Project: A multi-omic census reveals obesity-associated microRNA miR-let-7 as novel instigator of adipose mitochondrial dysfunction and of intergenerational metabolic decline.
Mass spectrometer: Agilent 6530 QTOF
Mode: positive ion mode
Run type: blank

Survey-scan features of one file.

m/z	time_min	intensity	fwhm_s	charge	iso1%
134.081	0.97	1.0e4	5	1	8
277.156	0.97	4.7e3	3	1	13
116.071	0.98	5.5e3	7	-	-
162.077	0.99	1.1e4	3	-	-
150.111	0.99	9.5e3	3	-	-
192.087	1.00	5.6e3	3	-	-
187.036	1.02	1.1e4	3	-	-
265.139	1.03	2.6e4	2	1	12
249.144	1.03	9.3e3	2	1	10
133.074	1.03	5.6e3	3	-	-
180.122	1.03	1.5e4	4	1	9
148.097	1.06	1.0e4	4	-	-
120.066	1.09	5.5e3	3	-	-
158.961	1.12	5.8e3	167	-	-
158.002	1.15	2.2e4	215	-	-
319.158	1.18	9.7e3	4	1	16
132.066	1.19	3.9e3	4	-	-
149.092	1.20	2.9e4	4	1	8
148.060	1.20	4.1e3	5	-	-
171.073	1.20	3.9e4	4	1	8
107.031	1.23	4.6e3	5	-	-
115.018	1.23	3.9e3	5	-	-
134.081	1.24	1.6e5	5	1	6
116.070	1.24	1.7e4	5	1	10
234.005	1.24	7.5e3	5	1	15
156.063	1.24	8.5e4	5	1	6
289.137	1.24	8.3e3	4	1	12
86.097	1.26	5.1e3	3	-	-
192.159	1.30	2.1e4	2	1	10
116.106	1.31	5.6e3	2	1	12
275.160	1.32	5.9e3	2	-	-
294.017	1.32	1.2e4	2	-	-
123.080	1.33	2.9e4	2	1	12
102.127	1.33	1.9e4	2	1	7
413.111	1.33	1.5e4	2	-	-
308.032	1.33	8.3e4	2	1	7
231.063	1.33	3.3e4	2	1	7
330.014	1.33	1.8e4	2	-	-
253.044	1.33	7.2e3	2	-	-
284.982	1.33	4.9e3	2	-	-
